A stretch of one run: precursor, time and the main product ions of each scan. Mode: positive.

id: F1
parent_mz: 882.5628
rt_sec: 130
mz_values: [195.1225, 333.2903, 377.3257, 394.3536, 531.2596, 531.2829, 532.2728, 533.2784, 548.3062, 549.2913, 549.3105, 550.2894, 550.3107, 554.2568, 882.5717]
intensity_values: [31, 5, 57, 100, 5, 5, 27, 27, 6, 4, 10, 5, 9, 9, 51]

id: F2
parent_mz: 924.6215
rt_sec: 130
mz_values: [195.1219, 377.3256, 394.3521, 531.2834, 924.6110]
intensity_values: [28, 64, 100, 5, 23]

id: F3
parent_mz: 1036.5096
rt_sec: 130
mz_values: [397.1998, 531.2745, 548.2997, 1036.5090]
intensity_values: [7, 100, 46, 49]

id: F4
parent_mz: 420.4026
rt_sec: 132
mz_values: [88.1139, 171.1370, 192.0098, 299.1896, 300.1923, 313.0049, 325.0511, 360.1918, 360.2132, 385.3011, 385.3575, 403.3044, 420.4064]
intensity_values: [100, 6, 7, 7, 13, 6, 14, 8, 5, 9, 6, 15, 77]

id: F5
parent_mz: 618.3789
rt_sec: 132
mz_values: [88.1141, 558.4425, 618.3803]
intensity_values: [28, 3, 100]

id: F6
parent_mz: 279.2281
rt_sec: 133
mz_values: [98.9759, 149.0234, 158.9969, 159.0323, 171.0389, 173.0513, 201.0464, 205.0863, 219.0197, 219.0565, 219.0948, 279.2285]
intensity_values: [56, 100, 47, 42, 4, 7, 63, 8, 7, 14, 11, 44]

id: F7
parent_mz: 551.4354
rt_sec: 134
mz_values: [119.0867, 295.1951, 534.2888, 551.4344]
intensity_values: [8, 100, 39, 85]

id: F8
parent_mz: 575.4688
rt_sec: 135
mz_values: [279.2294, 305.2517, 323.2759, 389.3449, 411.1709, 423.2138, 447.3604, 461.3648, 487.2822, 493.3192, 539.4418, 540.2797, 543.4001, 546.3469, 547.3525, 557.4551, 558.2929, 575.4661]
intensity_values: [4, 2, 3, 3, 4, 2, 3, 4, 3, 2, 7, 3, 3, 7, 2, 21, 7, 100]

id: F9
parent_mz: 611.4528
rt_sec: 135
mz_values: [184.0731, 279.2338, 280.2365, 295.1948, 355.2174, 506.3602, 524.3716, 551.4334, 558.4607, 576.4724, 594.4824]
intensity_values: [8, 6, 4, 79, 4, 5, 100, 93, 12, 26, 23]

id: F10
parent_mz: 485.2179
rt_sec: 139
mz_values: [88.1133, 205.0438, 217.0979, 223.0533, 279.1104, 297.1201, 324.3257, 327.2254, 335.1876, 373.0937, 427.3907, 429.1561, 449.3886, 450.3780, 468.3946, 485.2205]
intensity_values: [2, 2, 2, 12, 9, 4, 29, 3, 2, 6, 25, 40, 2, 2, 2, 100]

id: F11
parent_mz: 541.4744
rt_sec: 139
mz_values: [89.0607, 90.0643, 133.0860, 134.0901, 177.1121, 178.1147, 239.1466, 283.1756, 284.1779, 327.2016, 328.2051, 524.4235]
intensity_values: [19, 4, 35, 12, 15, 7, 4, 4, 4, 86, 100, 36]

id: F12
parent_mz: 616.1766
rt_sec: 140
mz_values: [59.0628, 335.2121, 337.2327, 338.2387, 449.2525, 498.1486, 557.1674, 563.5081, 581.5171, 599.2833, 599.4250, 599.4941, 616.1748]
intensity_values: [1, 1, 1, 2, 1, 1, 11, 1, 2, 1, 1, 1, 100]

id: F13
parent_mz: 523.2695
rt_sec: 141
mz_values: [59.0634, 184.0721, 185.0735, 235.1504, 321.2082, 331.1508, 403.2159, 463.2310, 463.2948, 469.4064, 487.4166, 505.3463, 505.4269, 506.3461, 521.6138, 523.2736]
intensity_values: [15, 4, 2, 2, 1, 4, 28, 6, 2, 8, 3, 6, 18, 5, 2, 100]

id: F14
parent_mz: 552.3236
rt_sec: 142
mz_values: [88.1130, 184.0718, 235.1488, 331.1437, 449.2646, 455.1343, 465.2320, 496.3311, 496.3528, 499.4241, 511.1942, 517.4262, 534.4683, 535.2905, 535.4213, 535.4492, 552.3199]
intensity_values: [17, 3, 2, 1, 2, 2, 1, 2, 1, 1, 3, 2, 1, 3, 1, 1, 100]

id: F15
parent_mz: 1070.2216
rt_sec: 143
mz_values: [487.2797, 488.2866, 546.3542, 547.3569, 805.0231, 1070.2214]
intensity_values: [31, 7, 100, 40, 6, 51]

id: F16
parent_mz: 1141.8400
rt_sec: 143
mz_values: [546.3524, 547.3565, 1141.8417]
intensity_values: [69, 49, 100]

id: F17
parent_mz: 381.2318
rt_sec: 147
mz_values: [321.2105, 381.2330]
intensity_values: [100, 12]

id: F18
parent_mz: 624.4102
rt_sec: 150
mz_values: [59.0637, 88.1116, 88.1204, 184.0649, 431.3506, 561.3475, 561.4847, 564.1735, 564.3401, 564.4064, 571.4600, 571.4818, 589.4212, 589.4698, 589.5068, 607.4423, 607.4915, 624.4146]
intensity_values: [24, 2, 1, 1, 3, 3, 4, 2, 3, 2, 4, 3, 4, 3, 2, 4, 4, 100]

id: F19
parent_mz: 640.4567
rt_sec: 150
mz_values: [59.0636, 279.2311, 297.2513, 339.0341, 360.2402, 395.0930, 396.0858, 525.1790, 527.1901, 528.1905, 559.4716, 577.4867, 580.3373, 581.2350, 583.2542, 584.2534, 623.3173, 640.4565]
intensity_values: [5, 2, 2, 1, 1, 2, 1, 2, 5, 7, 1, 3, 2, 2, 10, 26, 6, 100]

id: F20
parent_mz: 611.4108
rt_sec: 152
mz_values: [277.2201, 278.2226, 279.2328, 280.2342, 295.2295, 298.2417, 356.0508, 389.3391, 404.3473, 524.3781, 540.4321, 553.2545, 558.4657, 576.4732, 593.3915, 593.4465, 593.4706, 594.4806]
intensity_values: [17, 7, 44, 30, 9, 6, 6, 7, 7, 21, 19, 8, 41, 100, 6, 6, 6, 83]

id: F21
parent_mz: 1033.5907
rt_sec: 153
mz_values: [397.2946, 659.2853, 1033.5913]
intensity_values: [19, 92, 100]

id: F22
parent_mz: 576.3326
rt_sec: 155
mz_values: [119.0858, 133.0642, 263.1281, 397.2009, 411.1781, 531.2729, 558.4596, 576.3311]
intensity_values: [29, 6, 10, 11, 5, 100, 5, 68]

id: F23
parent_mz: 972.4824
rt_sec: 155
mz_values: [581.2428, 637.3043, 638.3089, 654.3312, 972.4795]
intensity_values: [17, 100, 8, 34, 27]

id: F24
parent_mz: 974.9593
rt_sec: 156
mz_values: [581.2419, 637.3036, 638.3064, 639.3116, 654.3265, 659.2845, 660.2864, 974.9562]
intensity_values: [15, 100, 14, 8, 22, 72, 5, 73]

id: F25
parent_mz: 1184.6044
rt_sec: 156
mz_values: [397.2007, 531.2724, 548.2984, 637.3029, 1184.5973]
intensity_values: [5, 100, 13, 6, 42]

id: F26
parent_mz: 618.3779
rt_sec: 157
mz_values: [88.1137, 531.2769, 618.3792]
intensity_values: [37, 6, 100]

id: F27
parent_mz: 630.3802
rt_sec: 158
mz_values: [100.1134, 119.0863, 133.0644, 263.1278, 307.1209, 397.2023, 411.1766, 531.2754, 630.3791]
intensity_values: [10, 12, 2, 4, 2, 6, 3, 49, 100]

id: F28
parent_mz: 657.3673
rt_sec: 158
mz_values: [528.1895, 581.2433, 582.2420, 583.2495, 584.2513, 637.3043, 638.3091, 639.3109, 640.3154]
intensity_values: [5, 6, 7, 10, 29, 17, 17, 4, 100]

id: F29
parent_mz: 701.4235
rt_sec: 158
mz_values: [569.4016, 659.2854, 660.2908, 684.3964]
intensity_values: [13, 7, 100, 22]

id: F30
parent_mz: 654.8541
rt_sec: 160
mz_values: [525.1815, 526.1835, 581.2424, 582.2455, 637.3046, 638.3082]
intensity_values: [9, 7, 28, 32, 53, 100]

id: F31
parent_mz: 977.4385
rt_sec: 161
mz_values: [369.2801, 369.2884, 369.3065, 447.3446, 659.2820, 933.4225]
intensity_values: [8, 19, 34, 7, 100, 13]

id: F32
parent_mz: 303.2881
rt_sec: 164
mz_values: [88.1130, 89.0614, 89.1154, 89.1194, 107.0722, 138.9681, 142.0940, 154.9256, 165.0888, 201.0446]
intensity_values: [58, 44, 23, 14, 100, 14, 23, 24, 25, 7]

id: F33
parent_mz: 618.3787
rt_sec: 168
mz_values: [88.1134, 531.2750, 618.3779]
intensity_values: [52, 4, 100]

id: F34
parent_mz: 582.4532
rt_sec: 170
mz_values: [88.1127, 283.2641, 459.3264, 547.4408, 547.4712, 565.4326, 582.4617]
intensity_values: [3, 42, 19, 2, 3, 16, 100]

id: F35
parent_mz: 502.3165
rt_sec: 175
mz_values: [59.0602, 88.1136, 133.0649, 133.0890, 159.0994, 171.1181, 183.1166, 289.2097, 351.1901, 397.3254, 419.1621, 425.3221, 425.3542, 467.3753, 485.2755, 485.3376, 485.3719, 502.3149]
intensity_values: [1, 32, 3, 3, 3, 3, 6, 2, 14, 1, 1, 1, 1, 4, 2, 2, 2, 100]

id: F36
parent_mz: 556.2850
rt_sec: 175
mz_values: [159.0799, 231.0779, 371.2286, 373.0994, 483.1933, 539.2542]
intensity_values: [16, 4, 6, 4, 8, 100]

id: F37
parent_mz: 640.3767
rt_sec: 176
mz_values: [60.0821, 88.1132, 100.1138, 102.1280, 279.2367, 297.2780, 309.2862, 456.7526, 543.0865, 555.3832, 580.3649, 581.3207, 587.5067, 599.1450, 605.5192, 623.4690, 623.5178, 640.3774]
intensity_values: [2, 3, 2, 19, 4, 3, 3, 2, 7, 2, 2, 2, 7, 5, 12, 3, 12, 100]

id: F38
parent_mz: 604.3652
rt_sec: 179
mz_values: [74.0977, 88.1132, 119.0867, 228.9995, 323.2773, 324.2752, 435.1682, 436.1798, 531.2461, 531.2769, 544.3864, 545.2871, 569.3967, 569.4282, 569.4660, 587.3248, 587.4549, 604.3604]
intensity_values: [12, 2, 4, 1, 1, 2, 2, 1, 2, 13, 1, 1, 1, 1, 1, 10, 2, 100]

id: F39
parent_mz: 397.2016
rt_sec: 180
mz_values: [59.0668, 88.1145, 88.1258, 102.1261, 119.0853, 131.0900, 133.0669, 135.0818, 155.0323, 216.9483, 263.1309, 276.9738, 296.1865, 310.1958, 334.9614, 379.3307, 397.2043]
intensity_values: [4, 9, 2, 2, 45, 2, 9, 5, 2, 2, 24, 4, 4, 5, 4, 5, 100]

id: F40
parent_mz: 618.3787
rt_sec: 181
mz_values: [88.1136, 531.2801, 618.3781]
intensity_values: [49, 3, 100]

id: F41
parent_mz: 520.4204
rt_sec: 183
mz_values: [309.2786, 503.3931, 520.4207]
intensity_values: [100, 28, 54]

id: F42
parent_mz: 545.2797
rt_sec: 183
mz_values: [59.0650, 119.0857, 133.0622, 133.1033, 165.0214, 183.0413, 229.0017, 247.1654, 265.1745, 273.1843, 321.2273, 321.2434, 379.1160, 435.1583, 435.1757, 485.2754, 485.3023, 545.2855]
intensity_values: [7, 20, 10, 10, 9, 15, 31, 8, 13, 22, 20, 12, 23, 29, 85, 8, 7, 100]

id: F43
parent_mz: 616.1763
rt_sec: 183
mz_values: [199.0200, 281.2437, 282.2493, 299.2511, 317.2688, 318.2774, 496.1868, 498.1512, 498.2772, 539.2680, 557.1688, 563.4977, 580.5107, 581.3903, 581.4719, 581.5021, 599.5197, 616.1772]
intensity_values: [2, 6, 6, 2, 5, 2, 2, 3, 4, 2, 15, 4, 7, 2, 3, 7, 12, 100]

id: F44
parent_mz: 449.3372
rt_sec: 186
mz_values: [59.0629, 104.9919, 315.2266, 329.2444, 367.2811, 389.2594, 431.3707, 432.3306, 449.3434]
intensity_values: [39, 7, 8, 4, 80, 23, 6, 4, 100]

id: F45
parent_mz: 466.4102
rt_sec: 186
mz_values: [89.0612, 133.0854, 239.1494, 323.2268, 324.2295, 365.2555, 403.3549, 406.2328, 425.2459, 431.2664, 431.3487, 431.3818, 449.3854, 466.4051]
intensity_values: [6, 5, 9, 9, 30, 5, 5, 44, 5, 20, 6, 9, 89, 100]

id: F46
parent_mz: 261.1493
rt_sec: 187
mz_values: [98.9760, 99.9787, 140.0019, 159.0000, 159.0367, 160.0005, 160.0138, 160.0312, 178.0624, 200.0496, 201.0656]
intensity_values: [100, 47, 21, 9, 34, 26, 8, 11, 14, 25, 40]

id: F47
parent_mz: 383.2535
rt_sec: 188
mz_values: [323.2257, 383.2544]
intensity_values: [100, 51]

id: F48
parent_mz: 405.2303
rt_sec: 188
mz_values: [237.2282, 323.2256, 327.2924, 345.2189, 364.2525, 405.2302]
intensity_values: [12, 100, 4, 5, 12, 84]

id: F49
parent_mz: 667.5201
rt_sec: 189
mz_values: [309.2104, 323.2256, 383.2466, 607.4976, 667.5172]
intensity_values: [16, 24, 4, 26, 100]

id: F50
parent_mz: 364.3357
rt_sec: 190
mz_values: [253.2527, 254.2599, 255.2597, 273.2695, 323.2275, 327.2959, 328.2987, 329.2967, 347.3070, 364.3369]
intensity_values: [5, 5, 10, 5, 76, 7, 4, 100, 60, 17]

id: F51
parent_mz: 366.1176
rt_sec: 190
mz_values: [59.0668, 84.0830, 88.1112, 149.0225, 181.0612, 195.1263, 201.0518, 223.1110, 257.2157, 265.1241, 279.0950, 282.1747, 283.1832, 296.9196, 324.2339, 325.2279, 331.2888, 349.3043]
intensity_values: [21, 17, 52, 19, 43, 17, 17, 48, 20, 60, 100, 39, 26, 21, 41, 50, 97, 29]

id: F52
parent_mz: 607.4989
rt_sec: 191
mz_values: [323.2261, 607.4930]
intensity_values: [97, 100]

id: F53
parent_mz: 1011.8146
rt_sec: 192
mz_values: [309.2078, 667.5151, 727.5344, 951.7855, 1011.8091]
intensity_values: [3, 85, 10, 4, 100]

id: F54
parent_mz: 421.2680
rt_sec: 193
mz_values: [88.1143, 113.0002, 169.0272, 309.2126, 314.0027, 321.1456, 323.2253, 326.0471, 337.1888, 338.2024, 339.2064, 380.2334, 385.3455, 403.3540]
intensity_values: [14, 21, 100, 7, 8, 11, 4, 8, 5, 16, 45, 14, 5, 14]

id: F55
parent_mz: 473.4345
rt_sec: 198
mz_values: [59.0636, 88.1126, 102.1267, 103.1309, 413.2677, 414.2657]
intensity_values: [9, 14, 18, 7, 100, 7]

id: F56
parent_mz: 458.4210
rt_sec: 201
mz_values: [88.1133, 398.2948, 458.4206]
intensity_values: [100, 13, 84]

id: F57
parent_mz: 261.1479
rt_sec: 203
mz_values: [98.9768, 99.9797, 117.0229, 140.0066, 140.9685, 141.0022, 142.0170, 158.9955, 159.0350, 160.0031, 160.0322, 160.0438, 177.0660, 200.0607, 201.0191, 201.0539, 220.1020, 226.1834]
intensity_values: [100, 33, 6, 21, 6, 42, 4, 38, 23, 32, 9, 21, 10, 13, 8, 21, 16, 5]

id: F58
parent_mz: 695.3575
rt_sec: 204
mz_values: [59.0626, 580.5387, 635.1809, 635.3805, 695.3669]
intensity_values: [5, 35, 2, 2, 100]

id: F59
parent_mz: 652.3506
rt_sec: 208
mz_values: [88.1132, 227.1969, 261.1117, 262.1504, 309.2820, 391.2807, 413.2737, 425.3257, 589.3630, 592.2361, 611.2850, 634.3607, 635.3137, 635.3830, 635.3955, 635.5040, 635.5243, 652.3527]
intensity_values: [17, 1, 3, 4, 3, 1, 5, 1, 2, 1, 1, 2, 1, 1, 2, 1, 1, 100]

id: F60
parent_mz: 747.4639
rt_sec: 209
mz_values: [163.1129, 177.0893, 294.1131, 382.1521, 400.1481, 456.2234, 506.1921, 548.3168, 562.2507, 600.3087, 618.3192, 674.3860, 687.3837, 730.4377, 730.4584]
intensity_values: [5, 10, 5, 9, 10, 6, 49, 4, 39, 5, 100, 49, 5, 8, 15]

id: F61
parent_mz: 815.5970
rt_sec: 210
mz_values: [184.0740, 413.2634, 425.3222, 753.3736, 755.4166, 815.6000]
intensity_values: [5, 100, 19, 4, 4, 72]

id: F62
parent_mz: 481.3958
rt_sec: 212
mz_values: [88.1125, 89.1162, 90.1211, 133.0881, 300.9927, 413.2564, 428.4033, 445.3873, 446.4055, 463.4137, 464.4010, 464.4452]
intensity_values: [89, 47, 4, 8, 5, 22, 7, 11, 6, 28, 100, 4]

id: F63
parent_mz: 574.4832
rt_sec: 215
mz_values: [277.2170, 279.2319, 455.3531, 473.3640, 521.4315, 539.4385, 557.4561, 574.4801]
intensity_values: [12, 14, 4, 12, 6, 15, 93, 100]

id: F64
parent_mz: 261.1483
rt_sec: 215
mz_values: [54.9902, 98.9758, 99.9779, 139.9986, 141.0028, 141.0426, 158.9924, 159.0330, 160.0049, 160.0366, 200.0207, 201.0165, 201.0515, 201.0695, 220.0668]
intensity_values: [8, 100, 30, 19, 41, 12, 38, 46, 17, 28, 19, 11, 7, 7, 8]

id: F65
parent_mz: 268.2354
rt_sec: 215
mz_values: [84.0818, 98.9878, 108.0795, 125.1056, 126.0915, 143.1529, 149.0270, 152.1066, 167.0799, 167.1557, 183.1187, 191.1599, 207.9142, 209.1647, 226.0804, 251.1535, 251.1859, 268.2389]
intensity_values: [22, 15, 13, 27, 20, 43, 34, 35, 12, 36, 13, 13, 11, 95, 17, 24, 58, 100]

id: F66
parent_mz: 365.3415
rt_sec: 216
mz_values: [67.0562, 84.0822, 95.0935, 107.0835, 109.1012, 123.1158, 180.0585, 222.0856, 222.1298, 239.2351, 278.1819, 282.1496, 305.0401, 330.2465, 347.3253]
intensity_values: [9, 11, 4, 9, 100, 5, 8, 22, 17, 20, 5, 8, 8, 11, 31]

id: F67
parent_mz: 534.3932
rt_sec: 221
mz_values: [88.1132, 143.1165, 144.1184, 309.2796, 397.0448, 427.0858, 439.1271, 439.3477, 474.3147, 499.4011, 517.2303, 517.4127, 534.3870]
intensity_values: [34, 2, 2, 2, 5, 2, 4, 2, 2, 2, 3, 5, 100]

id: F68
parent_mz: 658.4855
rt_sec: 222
mz_values: [133.0626, 177.0908, 459.2563, 598.4175, 641.4088, 656.3671, 658.4863]
intensity_values: [2, 20, 4, 4, 1, 1, 100]

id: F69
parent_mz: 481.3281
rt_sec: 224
mz_values: [88.1133, 89.1164, 169.0278, 327.2906, 413.2729, 421.2637, 428.3576, 446.3655, 463.3221, 464.4034, 464.4168, 481.3289]
intensity_values: [27, 12, 16, 100, 8, 19, 6, 7, 13, 4, 8, 29]

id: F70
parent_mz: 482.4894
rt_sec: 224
mz_values: [88.1132, 89.0599, 133.0850, 169.0255, 283.1732, 297.1527, 327.2927, 328.2951, 395.2474, 422.2783, 429.3681, 441.3068, 447.3770, 447.4228, 465.3802, 465.4073, 465.4272, 482.4943]
intensity_values: [77, 6, 6, 5, 24, 8, 8, 29, 4, 13, 5, 7, 8, 14, 12, 7, 5, 100]

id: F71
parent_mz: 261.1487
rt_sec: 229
mz_values: [98.9751, 99.9798, 140.0004, 141.0050, 158.9952, 159.0324, 159.9982, 160.0343, 177.0581, 177.0807, 178.0609, 200.0164, 201.0632, 219.0968, 220.0583, 233.1449, 244.1184, 261.1501]
intensity_values: [100, 30, 39, 25, 20, 30, 34, 42, 14, 8, 10, 15, 28, 9, 15, 8, 26, 16]

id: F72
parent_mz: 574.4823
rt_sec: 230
mz_values: [277.2145, 279.2330, 521.4391, 539.4445, 557.4560, 574.4800]
intensity_values: [7, 10, 6, 20, 100, 82]

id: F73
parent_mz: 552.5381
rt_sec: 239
mz_values: [88.1122, 100.1143, 119.0879, 177.0904, 207.1746, 214.1440, 249.1859, 267.1995, 341.2468, 353.2454, 401.2709, 481.4499, 499.4453, 517.4570, 517.4922, 535.3475, 535.4427, 552.5338]
intensity_values: [24, 2, 2, 5, 5, 2, 3, 4, 4, 2, 15, 2, 7, 6, 2, 9, 7, 100]

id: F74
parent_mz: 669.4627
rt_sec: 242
mz_values: [219.1743, 413.2612, 596.3675, 669.4618]
intensity_values: [100, 6, 38, 90]

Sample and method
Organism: Homo sapiens
Run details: clinical group: scleroderma, low risk of PAH; material: plasma; method: reversed-phase LC-MS, positive mode, QTOF; treatment: peak exercise
Dataset: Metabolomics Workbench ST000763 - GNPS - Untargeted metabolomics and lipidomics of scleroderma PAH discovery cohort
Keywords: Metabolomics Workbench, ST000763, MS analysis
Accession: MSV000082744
